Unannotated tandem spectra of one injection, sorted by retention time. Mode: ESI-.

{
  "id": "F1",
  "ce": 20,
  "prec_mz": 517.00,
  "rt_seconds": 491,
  "ms2": {"305.00": 1078, "307.01": 2089, "313.01": 1278, "319.02": 1022, "329.02": 1967, "332.99": 1333, "344.98": 933, "349.02": 1022, "350.96": 1067, "352.96": 3279, "372.98": 3745, "392.96": 2045, "396.92": 1833, "408.92": 922, "412.89": 1344, "416.93": 1744, "430.94": 944, "436.93": 1622, "456.95": 2600, "476.92": 2734, "496.91": 4077, "516.95": 10000}
}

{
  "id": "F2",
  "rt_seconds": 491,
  "ms2": {"506.00": 2922, "540.80": 260, "724.01": 10000}
}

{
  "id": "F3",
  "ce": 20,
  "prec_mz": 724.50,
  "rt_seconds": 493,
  "ms2": {"283.25": 10000, "284.26": 4922, "311.05": 1324, "366.90": 536, "369.02": 442, "395.90": 568, "414.91": 473, "418.85": 378, "421.22": 599, "430.79": 473, "456.79": 568, "458.97": 378, "494.95": 378, "500.95": 631, "540.86": 473, "561.03": 757, "564.81": 505, "580.85": 473, "644.89": 442, "706.96": 473, "724.50": 6216, "724.89": 851}
}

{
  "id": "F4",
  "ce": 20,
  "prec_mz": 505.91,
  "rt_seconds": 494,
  "ms2": {"135.10": 382, "209.07": 414, "284.25": 10000, "284.60": 526, "322.14": 812, "338.22": 1019, "339.96": 239, "341.97": 717, "373.90": 526, "377.96": 303, "381.89": 653, "405.96": 526, "421.83": 255, "425.88": 319, "445.98": 366, "459.38": 287, "460.31": 1768, "460.83": 462, "466.01": 446, "486.01": 494, "505.95": 1465}
}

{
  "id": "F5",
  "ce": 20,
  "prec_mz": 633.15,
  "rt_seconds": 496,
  "ms2": {"355.09": 2214, "367.00": 2461, "373.04": 2483, "389.00": 2930, "402.96": 2639, "408.96": 6733, "422.92": 2394, "428.93": 5703, "447.00": 2461, "448.95": 5303, "468.92": 6128, "472.98": 3020, "488.93": 3467, "492.90": 2483, "512.95": 4072, "532.89": 3198, "552.92": 4966, "572.91": 4004, "592.92": 3289, "612.92": 4294, "632.90": 10000, "633.30": 2505}
}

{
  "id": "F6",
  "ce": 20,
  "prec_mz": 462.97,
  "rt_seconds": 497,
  "ms2": {"298.99": 1700, "301.05": 1294, "303.07": 795, "307.03": 869, "314.97": 1387, "318.99": 4973, "321.00": 832, "339.00": 3586, "342.95": 2737, "354.99": 795, "356.93": 887, "359.00": 1866, "363.01": 2773, "376.90": 887, "378.97": 924, "382.94": 3032, "398.89": 1886, "402.94": 4658, "422.91": 4695, "442.92": 4917, "462.91": 10000, "463.23": 2200}
}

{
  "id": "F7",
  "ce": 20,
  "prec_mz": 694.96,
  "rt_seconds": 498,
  "ms2": {"382.99": 4031, "384.94": 2588, "393.09": 4678, "398.90": 2090, "422.97": 1990, "448.88": 1940, "450.90": 1841, "462.96": 2189, "470.97": 3284, "488.94": 2189, "490.89": 3481, "493.05": 1791, "506.94": 1990, "510.88": 3682, "528.90": 2040, "530.90": 2339, "554.90": 2786, "570.92": 2189, "594.94": 3481, "614.90": 3582, "674.89": 2537, "694.90": 10000}
}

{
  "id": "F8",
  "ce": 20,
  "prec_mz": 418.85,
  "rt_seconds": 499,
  "ms2": {"171.04": 607, "172.09": 1887, "200.13": 2988, "255.11": 2090, "275.04": 966, "294.95": 922, "298.91": 1281, "302.93": 696, "310.99": 1505, "312.97": 1371, "314.95": 2898, "318.99": 2673, "330.97": 966, "332.99": 876, "334.98": 1236, "338.95": 2720, "352.90": 584, "354.96": 876, "358.95": 3035, "378.95": 4224, "398.99": 3325, "418.96": 10000}
}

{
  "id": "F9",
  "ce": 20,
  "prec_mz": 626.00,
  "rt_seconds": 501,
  "ms2": {"119.06": 2181, "145.15": 232, "162.96": 394, "189.05": 406, "284.26": 10000, "288.28": 232, "332.32": 359, "368.16": 209, "465.96": 429, "502.06": 313, "506.05": 232, "522.15": 244, "526.03": 325, "625.92": 359}
}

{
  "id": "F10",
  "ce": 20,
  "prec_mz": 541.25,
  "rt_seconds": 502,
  "ms2": {"301.00": 2925, "306.99": 2449, "329.04": 2585, "337.02": 6528, "357.02": 4353, "372.98": 4421, "374.98": 2856, "376.95": 4219, "378.96": 2517, "380.92": 1973, "396.95": 5239, "400.93": 2585, "420.90": 2245, "440.90": 4082, "455.10": 2041, "460.90": 3062, "473.16": 2109, "480.90": 3062, "500.89": 3333, "520.91": 3333, "540.91": 10000, "541.47": 2722}
}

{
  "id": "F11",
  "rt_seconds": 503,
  "ms2": {"416.00": 5713, "431.00": 5713, "489.50": 1904, "506.00": 5713, "624.00": 10000}
}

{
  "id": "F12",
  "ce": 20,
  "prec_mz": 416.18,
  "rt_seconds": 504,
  "ms2": {"172.15": 466, "179.03": 563, "195.02": 466, "243.03": 971, "260.05": 349, "267.96": 544, "272.01": 505, "292.08": 699, "299.96": 388, "311.98": 1572, "316.01": 796, "330.02": 446, "335.93": 2505, "338.15": 932, "344.96": 427, "352.02": 524, "355.95": 1670, "372.27": 602, "375.95": 2213, "395.95": 2815, "397.86": 854, "415.98": 10000}
}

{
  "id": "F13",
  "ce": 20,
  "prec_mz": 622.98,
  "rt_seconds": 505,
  "ms2": {"303.02": 3777, "314.95": 3147, "347.00": 2517, "378.93": 3428, "398.95": 4756, "416.98": 3076, "418.92": 7134, "434.85": 2727, "436.96": 2517, "438.91": 6294, "440.98": 2517, "457.00": 4895, "458.90": 3987, "477.06": 2656, "478.95": 3567, "498.93": 4546, "502.88": 2727, "562.91": 2656, "582.88": 4966, "602.93": 5664, "622.88": 10000, "623.30": 2798}
}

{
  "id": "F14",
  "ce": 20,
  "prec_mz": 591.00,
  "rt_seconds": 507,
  "ms2": {"303.09": 1442, "310.90": 1693, "314.98": 1379, "340.99": 1442, "378.94": 1724, "384.94": 1411, "386.98": 2101, "402.98": 1567, "406.97": 2037, "426.92": 1787, "446.97": 1473, "450.96": 2163, "466.98": 1661, "470.90": 2413, "471.25": 1317, "480.82": 1317, "490.89": 2695, "506.91": 1975, "510.88": 3354, "550.91": 3323, "570.88": 3950, "590.95": 10000}
}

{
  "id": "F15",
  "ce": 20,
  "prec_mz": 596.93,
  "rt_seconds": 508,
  "ms2": {"320.97": 2159, "333.05": 2443, "353.03": 3240, "368.95": 2842, "373.00": 4148, "383.01": 1989, "392.95": 2842, "410.94": 1818, "412.93": 4602, "428.91": 1818, "432.89": 3523, "452.91": 3352, "456.93": 1932, "472.90": 2615, "476.88": 2783, "492.95": 1989, "496.88": 3181, "516.87": 2842, "543.09": 1875, "556.90": 3750, "576.89": 3921, "596.90": 10000}
}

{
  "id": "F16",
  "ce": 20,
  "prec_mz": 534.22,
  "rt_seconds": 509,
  "ms2": {"302.95": 1680, "312.25": 2520, "324.03": 1240, "329.98": 1680, "336.01": 1440, "350.01": 1320, "353.93": 1200, "361.15": 2681, "370.02": 2600, "382.05": 1200, "389.96": 1600, "393.94": 1080, "395.95": 1200, "409.92": 2520, "413.97": 2159, "449.94": 1320, "453.95": 3320, "470.70": 1440, "474.06": 2839, "493.90": 3479, "513.94": 2240, "533.91": 10000}
}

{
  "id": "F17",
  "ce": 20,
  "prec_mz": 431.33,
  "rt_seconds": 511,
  "ms2": {"223.07": 463, "242.97": 595, "286.98": 446, "302.96": 710, "304.97": 1107, "307.00": 2942, "309.00": 677, "310.99": 777, "314.99": 479, "325.35": 545, "326.97": 1223, "330.97": 1521, "342.95": 1372, "347.10": 612, "350.98": 2281, "363.05": 1174, "366.95": 612, "370.99": 2281, "390.94": 3025, "410.97": 3306, "411.89": 479, "431.00": 10000}
}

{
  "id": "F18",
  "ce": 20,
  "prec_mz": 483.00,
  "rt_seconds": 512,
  "ms2": {"299.05": 2393, "311.09": 897, "315.03": 1324, "317.03": 1495, "319.04": 5513, "323.00": 940, "338.97": 3035, "347.06": 1495, "358.96": 3589, "365.17": 983, "378.92": 2435, "382.94": 1794, "396.95": 1282, "402.95": 1752, "414.90": 940, "418.96": 1538, "422.23": 1025, "422.94": 1837, "442.90": 3247, "462.90": 2350, "482.93": 10000, "483.33": 1025}
}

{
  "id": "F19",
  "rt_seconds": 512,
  "ms2": {"427.24": 4375, "496.64": 3125, "501.43": 6250, "520.00": 5625, "544.00": 2500, "625.81": 10000}
}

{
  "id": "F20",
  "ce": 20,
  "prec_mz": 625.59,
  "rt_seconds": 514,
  "ms2": {"105.11": 612, "189.07": 959, "284.25": 10000, "307.15": 551, "308.20": 735, "312.11": 816, "381.85": 367, "400.87": 469, "401.95": 449, "408.96": 796, "419.83": 673, "421.92": 1388, "439.89": 878, "441.90": 1143, "445.89": 408, "480.04": 612, "501.92": 490, "505.95": 878, "565.91": 551, "605.86": 469, "625.38": 2266, "625.87": 1000}
}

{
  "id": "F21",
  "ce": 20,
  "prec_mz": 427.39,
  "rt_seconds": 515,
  "ms2": {"263.00": 96, "299.00": 74, "307.04": 89, "326.98": 85, "339.05": 122, "341.95": 100, "347.93": 74, "359.02": 55, "367.01": 92, "381.31": 70, "406.95": 229, "427.15": 10000}
}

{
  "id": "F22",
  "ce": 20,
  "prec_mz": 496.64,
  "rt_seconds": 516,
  "ms2": {"305.00": 1598, "307.09": 2054, "313.00": 3013, "315.00": 1301, "329.05": 1873, "332.99": 4407, "341.00": 1576, "352.97": 5664, "356.93": 1393, "368.96": 1484, "370.95": 2123, "373.00": 3264, "376.95": 1438, "379.07": 1324, "390.96": 1506, "396.92": 1826, "413.00": 2054, "416.93": 3652, "436.93": 2808, "456.94": 3516, "476.92": 6826, "496.92": 10000}
}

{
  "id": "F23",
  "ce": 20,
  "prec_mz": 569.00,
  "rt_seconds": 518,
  "ms2": {"306.95": 2913, "319.07": 2039, "337.02": 1213, "363.00": 1213, "364.92": 1796, "377.30": 2039, "378.89": 2573, "384.91": 2913, "398.93": 1213, "404.95": 3689, "424.97": 5435, "428.90": 1554, "436.93": 1844, "442.90": 1650, "448.89": 3301, "462.92": 1456, "468.83": 1407, "488.91": 1748, "508.91": 2330, "528.92": 1699, "548.91": 3059, "568.89": 10000}
}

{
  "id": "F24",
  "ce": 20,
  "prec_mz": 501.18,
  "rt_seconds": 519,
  "ms2": {"296.99": 1913, "301.01": 1805, "307.00": 1516, "316.98": 3611, "328.95": 1481, "332.98": 1877, "337.02": 3574, "353.03": 1155, "356.96": 4983, "360.97": 1047, "374.90": 1011, "376.93": 2815, "380.92": 4043, "396.97": 1660, "400.95": 1083, "414.88": 1660, "420.91": 1588, "440.95": 4116, "460.95": 4006, "480.90": 3755, "500.97": 10000, "501.39": 1083}
}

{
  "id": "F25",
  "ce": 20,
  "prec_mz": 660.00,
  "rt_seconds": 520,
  "ms2": {"302.95": 5957, "316.95": 1742, "322.92": 4326, "342.99": 4382, "363.02": 4719, "403.07": 1517, "407.88": 1405, "411.96": 1967, "443.92": 2585, "454.05": 1686, "474.01": 2079, "475.94": 2416, "495.91": 1461, "498.03": 1910, "515.89": 3203, "533.92": 3596, "556.25": 3540, "559.92": 3203, "599.97": 2979, "619.89": 1798, "639.87": 4270, "659.89": 10000}
}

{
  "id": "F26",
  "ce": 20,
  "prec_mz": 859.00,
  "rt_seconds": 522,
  "ms2": {"303.16": 1912, "318.94": 2354, "333.06": 1985, "414.99": 1691, "417.09": 1912, "418.94": 2133, "431.02": 1617, "442.91": 1544, "456.94": 2206, "458.88": 1471, "461.02": 2354, "462.91": 1838, "478.92": 1396, "530.99": 1838, "555.04": 3015, "570.91": 1838, "594.92": 1471, "634.91": 2942, "714.91": 3088, "778.78": 3015, "858.80": 2206, "859.30": 10000}
}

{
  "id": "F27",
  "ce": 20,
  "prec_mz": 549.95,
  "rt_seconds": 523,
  "ms2": {"292.96": 484, "318.11": 652, "338.00": 529, "345.97": 641, "357.04": 495, "373.95": 506, "377.00": 619, "377.92": 551, "385.98": 1024, "401.99": 630, "405.92": 799, "420.01": 619, "429.93": 810, "445.92": 922, "449.94": 518, "469.89": 1125, "489.96": 934, "504.13": 10000, "504.65": 529, "509.89": 562, "529.93": 1484, "549.91": 4500}
}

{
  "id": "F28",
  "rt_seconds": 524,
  "ms2": {"466.75": 10000, "517.20": 5000}
}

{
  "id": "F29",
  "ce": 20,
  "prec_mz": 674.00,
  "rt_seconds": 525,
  "ms2": {"338.90": 1909, "349.01": 2000, "349.28": 1818, "357.01": 2637, "376.97": 4910, "416.10": 2455, "421.93": 3635, "426.02": 3635, "447.86": 1818, "449.93": 2817, "473.22": 3091, "489.94": 3274, "527.97": 3000, "529.92": 3455, "553.89": 3909, "573.89": 2455, "593.92": 2181, "613.90": 2455, "616.10": 1909, "633.91": 2000, "653.86": 2091, "673.87": 10000}
}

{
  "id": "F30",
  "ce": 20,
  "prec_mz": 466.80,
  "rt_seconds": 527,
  "ms2": {"300.99": 660, "303.01": 2876, "313.09": 592, "317.04": 609, "318.97": 829, "322.99": 3164, "339.00": 1117, "340.97": 2759, "343.01": 2910, "345.00": 626, "346.96": 880, "358.91": 846, "360.96": 778, "363.05": 2217, "366.95": 1185, "378.92": 947, "382.97": 745, "386.97": 3250, "406.93": 3350, "426.94": 2708, "446.90": 4417, "466.92": 10000}
}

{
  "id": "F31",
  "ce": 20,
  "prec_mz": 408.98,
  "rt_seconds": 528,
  "ms2": {"197.05": 492, "217.06": 400, "228.95": 446, "245.03": 400, "265.00": 492, "280.96": 554, "300.95": 785, "303.03": 508, "304.98": 4478, "308.98": 1538, "309.33": 815, "316.84": 431, "321.02": 400, "323.02": 585, "325.01": 815, "329.00": 2769, "348.93": 2493, "368.95": 4216, "381.00": 400, "388.95": 4109, "391.04": 523, "408.93": 10000}
}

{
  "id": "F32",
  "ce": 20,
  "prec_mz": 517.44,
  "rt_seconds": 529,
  "ms2": {"280.94": 1930, "305.06": 3597, "309.15": 1667, "313.00": 1842, "317.95": 1754, "320.99": 3157, "344.00": 1754, "360.12": 2105, "369.09": 2807, "369.95": 2368, "370.96": 1754, "372.93": 2543, "387.15": 2368, "389.04": 1667, "413.89": 2017, "416.93": 3070, "437.92": 2280, "456.93": 1842, "476.90": 4210, "496.92": 5787, "497.96": 2280, "517.25": 10000}
}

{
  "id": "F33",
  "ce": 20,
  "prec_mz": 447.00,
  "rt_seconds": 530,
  "ms2": {"300.99": 720, "303.00": 1340, "316.96": 536, "319.01": 1072, "323.00": 2312, "327.01": 754, "338.98": 536, "341.01": 1340, "342.95": 955, "346.94": 1423, "358.99": 503, "361.12": 569, "362.11": 1943, "363.15": 10000, "366.99": 1089, "386.96": 2245, "406.94": 2211, "426.96": 1993, "428.90": 637, "430.19": 469, "431.14": 5947, "446.88": 6699}
}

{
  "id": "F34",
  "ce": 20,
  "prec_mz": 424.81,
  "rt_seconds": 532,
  "ms2": {"217.05": 1153, "276.94": 1553, "299.00": 1129, "301.09": 2095, "305.00": 776, "316.98": 1106, "319.08": 1342, "321.03": 1953, "324.96": 1812, "338.89": 753, "340.96": 1718, "345.00": 2494, "352.95": 729, "356.98": 823, "358.92": 776, "360.97": 965, "364.95": 4753, "368.24": 1436, "379.15": 1059, "384.92": 2189, "404.94": 4753, "424.92": 10000}
}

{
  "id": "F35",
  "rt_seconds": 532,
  "ms2": {"436.36": 2778, "449.00": 5000, "470.00": 10000}
}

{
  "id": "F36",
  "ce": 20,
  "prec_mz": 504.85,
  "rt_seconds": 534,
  "ms2": {"303.01": 675, "315.00": 853, "317.02": 721, "320.99": 844, "336.98": 740, "339.01": 600, "340.97": 3992, "357.04": 750, "358.98": 628, "360.99": 3103, "376.95": 572, "380.92": 2905, "384.95": 665, "400.95": 768, "404.94": 966, "420.95": 619, "424.93": 1050, "444.92": 1434, "459.25": 2661, "464.90": 2166, "484.92": 2446, "504.93": 10000}
}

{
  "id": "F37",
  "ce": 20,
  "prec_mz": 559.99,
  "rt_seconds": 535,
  "ms2": {"113.01": 1824, "263.04": 1351, "282.96": 2500, "303.00": 946, "312.27": 946, "327.92": 1216, "398.07": 1014, "398.64": 946, "399.85": 1014, "416.02": 1418, "435.94": 1284, "439.91": 1892, "445.93": 946, "448.88": 1757, "451.95": 1487, "459.94": 1216, "499.87": 2230, "514.28": 1892, "531.99": 1351, "539.92": 4797, "559.99": 10000, "560.33": 4526}
}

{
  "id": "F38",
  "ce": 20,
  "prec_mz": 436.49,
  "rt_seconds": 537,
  "ms2": {"272.98": 3003, "292.97": 1491, "299.01": 1908, "301.00": 1293, "304.95": 1469, "311.04": 1556, "313.05": 6225, "315.02": 1754, "316.96": 3245, "330.96": 2016, "333.00": 4451, "336.99": 2477, "344.89": 1841, "350.98": 1578, "353.00": 2346, "356.98": 6554, "376.95": 6905, "381.25": 1447, "392.96": 1315, "396.95": 7762, "416.93": 10000, "436.18": 8573}
}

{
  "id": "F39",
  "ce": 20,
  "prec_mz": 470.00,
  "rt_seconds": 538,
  "ms2": {"280.11": 1613, "285.96": 3225, "297.14": 2581, "298.45": 1720, "306.03": 6235, "306.44": 1613, "315.98": 1720, "321.97": 2258, "325.92": 1505, "330.00": 2258, "342.20": 1613, "346.01": 4087, "365.96": 1505, "369.96": 4624, "379.95": 1505, "382.02": 1398, "389.94": 2473, "409.97": 3979, "429.96": 3872, "449.92": 1398, "469.96": 10000, "470.29": 2688}
}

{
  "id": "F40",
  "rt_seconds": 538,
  "ms2": {"420.00": 10000, "427.50": 2000, "463.71": 8999, "560.43": 10000}
}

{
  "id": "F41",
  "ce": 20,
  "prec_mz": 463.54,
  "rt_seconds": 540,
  "ms2": {"187.00": 1908, "207.01": 1224, "230.96": 509, "283.25": 4595, "299.04": 668, "299.99": 731, "301.10": 572, "320.02": 715, "322.99": 747, "339.10": 1081, "339.94": 986, "354.20": 763, "356.10": 620, "359.97": 922, "383.97": 1670, "385.95": 540, "403.97": 1589, "423.02": 604, "423.93": 795, "443.94": 1781, "463.24": 10000, "463.92": 6631}
}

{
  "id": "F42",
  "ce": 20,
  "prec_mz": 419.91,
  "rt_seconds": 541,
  "ms2": {"172.12": 1235, "173.15": 876, "200.14": 1454, "201.14": 1075, "247.15": 598, "256.00": 737, "258.06": 518, "276.05": 737, "295.99": 856, "298.10": 777, "305.94": 757, "315.99": 1096, "320.06": 1693, "335.96": 1295, "339.95": 2032, "351.97": 1415, "355.94": 518, "359.97": 2668, "379.99": 2988, "399.94": 3069, "401.85": 936, "419.96": 10000}
}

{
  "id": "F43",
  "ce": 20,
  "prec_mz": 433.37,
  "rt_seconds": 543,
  "ms2": {"153.06": 699, "156.14": 829, "172.10": 10000, "214.15": 9351, "285.06": 1062, "291.02": 596, "307.05": 933, "309.00": 2357, "313.02": 492, "326.97": 2020, "328.95": 1632, "332.95": 1632, "333.13": 1270, "345.00": 622, "348.98": 570, "352.94": 1477, "372.91": 1969, "392.98": 881, "412.96": 1295, "413.95": 544, "414.96": 544, "432.99": 5571}
}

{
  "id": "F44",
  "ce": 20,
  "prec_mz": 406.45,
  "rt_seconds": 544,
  "ms2": {"139.04": 1514, "284.24": 10000, "292.90": 324, "310.91": 420, "311.15": 202, "323.01": 319, "338.85": 239, "346.96": 584, "360.93": 207, "366.94": 807, "386.95": 563, "406.25": 504}
}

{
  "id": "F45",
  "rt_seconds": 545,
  "ms2": {"421.29": 3750, "567.82": 5000, "589.00": 1250, "625.80": 10000, "647.57": 3125, "938.29": 938}
}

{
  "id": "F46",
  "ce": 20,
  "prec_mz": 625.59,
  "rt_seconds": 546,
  "ms2": {"284.33": 5000, "302.97": 3530, "325.11": 3823, "328.94": 4412, "341.06": 4119, "354.05": 4412, "379.94": 5000, "381.00": 6470, "382.02": 4412, "393.99": 4707, "398.00": 10000, "481.92": 6763, "505.80": 5884, "524.83": 5586, "525.91": 7061, "545.88": 4119, "579.82": 5293, "585.86": 6177, "586.05": 6177, "605.94": 9414, "625.30": 5293, "625.90": 9707}
}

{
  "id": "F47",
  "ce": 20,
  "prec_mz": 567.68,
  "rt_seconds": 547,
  "ms2": {"283.26": 10000, "283.77": 842, "311.21": 1063, "311.95": 414, "320.15": 331, "331.03": 359, "344.01": 483, "359.00": 470, "360.07": 511, "363.89": 401, "383.97": 497, "413.96": 373, "418.92": 345, "423.96": 580, "439.96": 483, "443.95": 373, "487.95": 870, "507.91": 622, "527.92": 677, "547.91": 539, "567.41": 1561, "567.87": 2472}
}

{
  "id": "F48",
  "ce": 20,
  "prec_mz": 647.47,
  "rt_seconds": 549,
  "ms2": {"301.00": 267, "363.08": 255, "374.95": 421, "378.90": 229, "385.98": 497, "402.99": 624, "422.93": 293, "442.94": 293, "462.92": 280, "473.22": 3108, "474.21": 10000, "474.71": 497, "478.96": 370, "519.72": 229, "563.05": 573, "563.39": 675, "566.95": 255, "601.31": 255, "603.95": 267, "627.89": 242, "631.14": 714, "647.18": 255}
}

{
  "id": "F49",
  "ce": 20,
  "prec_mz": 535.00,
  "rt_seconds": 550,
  "ms2": {"283.23": 486, "299.02": 698, "303.01": 607, "312.29": 3293, "312.80": 652, "313.27": 10000, "317.02": 637, "330.95": 880, "340.95": 683, "350.99": 1290, "370.96": 1154, "390.96": 1093, "410.91": 804, "411.19": 592, "426.97": 926, "434.89": 1214, "454.98": 577, "474.90": 1503, "494.95": 1821, "514.96": 1533, "534.90": 3142, "535.35": 531}
}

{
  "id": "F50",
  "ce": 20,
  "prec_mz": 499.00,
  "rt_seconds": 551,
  "ms2": {"306.97": 1346, "311.00": 1769, "313.08": 1346, "315.01": 2076, "328.95": 1885, "331.00": 1865, "334.97": 4500, "353.01": 1615, "354.95": 2520, "358.98": 1346, "370.96": 1423, "374.95": 1366, "378.95": 1289, "398.94": 1577, "414.91": 1250, "418.93": 1692, "438.95": 3269, "458.95": 2559, "478.91": 3076, "480.95": 2000, "498.94": 10000, "499.34": 1154}
}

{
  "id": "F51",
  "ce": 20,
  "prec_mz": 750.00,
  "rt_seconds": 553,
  "ms2": {"305.15": 6968, "347.09": 3232, "353.05": 3030, "368.05": 3333, "376.01": 5151, "390.90": 2727, "419.94": 5049, "429.85": 2727, "452.05": 3635, "454.04": 3030, "459.99": 2727, "476.94": 5049, "479.92": 2627, "481.93": 3738, "545.99": 5049, "563.95": 3030, "565.98": 3232, "585.89": 3435, "649.99": 4141, "689.91": 5352, "709.88": 5654, "749.90": 10000}
}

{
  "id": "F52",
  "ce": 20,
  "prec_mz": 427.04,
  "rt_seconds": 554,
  "ms2": {"219.35": 773, "225.06": 773, "243.11": 644, "245.01": 773, "266.94": 1030, "277.02": 687, "300.99": 687, "302.97": 1503, "307.23": 1846, "318.96": 1159, "326.95": 1846, "338.08": 773, "340.97": 1202, "342.92": 2061, "347.01": 2231, "366.95": 2404, "386.90": 3176, "399.01": 1202, "406.93": 5278, "408.92": 815, "426.91": 8711, "427.12": 10000}
}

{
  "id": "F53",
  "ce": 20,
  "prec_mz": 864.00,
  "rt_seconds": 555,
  "ms2": {"105.18": 4897, "145.01": 4285, "147.12": 5308, "421.96": 3264, "423.95": 3062, "442.83": 3877, "447.86": 3264, "466.99": 4285, "504.92": 5713, "535.82": 2856, "538.01": 3674, "549.87": 3062, "565.00": 3062, "579.97": 7144, "583.93": 4897, "599.86": 4082, "619.94": 6123, "655.91": 4695, "695.96": 4082, "744.02": 4490, "783.88": 2856, "863.83": 10000}
}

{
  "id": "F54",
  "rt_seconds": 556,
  "ms2": {"421.71": 5186, "439.50": 247, "448.00": 494, "463.26": 1975, "489.40": 1975, "503.00": 2593, "521.57": 3086, "535.43": 2346, "540.75": 988, "567.98": 10000, "625.71": 3704, "658.25": 988, "690.40": 1482, "709.29": 370, "896.08": 1605, "906.17": 1111, "958.71": 9258, "975.12": 2839}
}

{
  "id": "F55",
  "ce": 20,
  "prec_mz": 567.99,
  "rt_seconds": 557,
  "ms2": {"283.25": 10000, "284.25": 2856, "299.05": 1290, "299.95": 1797, "311.23": 2581, "364.22": 1752, "366.02": 2443, "383.84": 1014, "403.97": 1152, "419.85": 2166, "423.96": 2120, "427.94": 1613, "447.93": 1659, "463.90": 1014, "467.93": 3135, "479.91": 1198, "487.99": 2258, "507.84": 876, "527.97": 1936, "547.88": 1797, "567.92": 3962, "568.22": 4839}
}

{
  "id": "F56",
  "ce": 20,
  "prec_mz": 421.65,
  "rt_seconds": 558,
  "ms2": {"249.05": 91, "283.25": 1073, "284.21": 75, "298.08": 134, "302.04": 163, "310.98": 51, "318.06": 102, "337.17": 128, "342.05": 203, "351.15": 59, "357.96": 110, "362.00": 153, "381.98": 276, "401.99": 297, "405.29": 54, "421.26": 10000, "421.93": 715}
}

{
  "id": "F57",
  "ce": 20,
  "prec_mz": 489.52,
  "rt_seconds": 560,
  "ms2": {"283.16": 472, "342.00": 458, "359.13": 10000, "359.62": 411, "360.20": 337, "389.96": 323, "401.96": 202, "409.92": 249, "427.16": 5654, "427.72": 202, "429.02": 431, "429.94": 249, "443.23": 256, "469.93": 391, "489.20": 1436}
}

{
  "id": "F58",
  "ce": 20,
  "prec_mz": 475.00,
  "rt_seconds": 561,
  "ms2": {"214.15": 2018, "219.20": 541, "283.27": 1740, "303.10": 731, "304.99": 1053, "311.04": 848, "327.02": 702, "328.97": 599, "330.99": 1301, "334.90": 512, "350.99": 936, "354.97": 936, "369.01": 673, "370.95": 614, "374.94": 2018, "394.96": 1375, "413.04": 658, "414.91": 1915, "434.93": 2412, "454.94": 3013, "474.92": 4736, "475.23": 10000}
}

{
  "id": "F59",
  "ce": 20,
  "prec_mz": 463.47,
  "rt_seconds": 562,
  "ms2": {"207.05": 417, "283.25": 10000, "298.08": 358, "298.98": 1451, "299.98": 596, "315.23": 398, "318.94": 2087, "319.15": 815, "335.05": 497, "339.99": 1193, "343.03": 497, "343.99": 417, "377.89": 716, "379.98": 756, "382.90": 477, "403.11": 417, "403.98": 517, "422.97": 1392, "424.04": 1113, "442.95": 696, "443.99": 954, "463.26": 8491}
}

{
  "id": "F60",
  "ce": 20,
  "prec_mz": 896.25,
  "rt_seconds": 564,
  "ms2": {"389.02": 690, "464.97": 230, "480.93": 230, "513.98": 230, "527.92": 383, "536.83": 230, "552.82": 230, "560.00": 307, "605.84": 230, "623.88": 230, "637.29": 3181, "638.32": 10000, "676.00": 307, "686.07": 383, "769.83": 383, "895.93": 230, "896.35": 6323}
}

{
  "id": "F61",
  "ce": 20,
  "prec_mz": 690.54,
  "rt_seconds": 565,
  "ms2": {"283.23": 3809, "307.09": 3469, "312.76": 2041, "405.02": 2722, "420.93": 1837, "426.90": 2041, "442.95": 1973, "458.89": 3538, "466.87": 3198, "474.27": 2177, "478.96": 1769, "486.97": 1837, "506.92": 2245, "524.92": 2585, "526.86": 2856, "570.91": 2993, "590.87": 4150, "610.85": 2177, "630.87": 1973, "670.88": 2517, "690.25": 2380, "690.89": 10000}
}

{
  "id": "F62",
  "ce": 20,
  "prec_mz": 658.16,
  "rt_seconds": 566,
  "ms2": {"119.00": 3391, "172.11": 2759, "300.08": 2069, "311.33": 2413, "317.11": 2126, "322.99": 2299, "354.85": 1897, "360.97": 2241, "373.95": 2184, "388.04": 2585, "412.02": 2241, "433.97": 1954, "464.09": 1897, "491.92": 1954, "514.00": 2299, "532.16": 2700, "533.99": 1897, "557.87": 4885, "577.88": 2241, "597.94": 4597, "657.96": 10000, "658.35": 3965}
}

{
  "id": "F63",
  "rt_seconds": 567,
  "ms2": {"421.64": 562, "463.36": 2247, "535.55": 10000, "568.00": 7080, "612.12": 2023, "689.00": 899, "938.78": 787}
}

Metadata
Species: Mus musculus
MS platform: ABI Sciex 5500 QTrap
Preparation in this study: Lens homogenized in PBS, chloroform/methanol extraction with NaCl phase separation, dried organic phase reconstituted in chloroform/methanol; reversed-phase C18 LC, negative mode on ABI Sciex 5500 QTrap (EMS with IDA, precursor scans).
Genotype: Gpx4 knockout
Time: embryonic day 18.5
Material: embryonic eye lens
Method: precursor scan 283, negative mode, C18
Sample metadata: chromatography: Reversed phase; Thermo Accucore C18 (100 x 4.6mm, 2um)
Data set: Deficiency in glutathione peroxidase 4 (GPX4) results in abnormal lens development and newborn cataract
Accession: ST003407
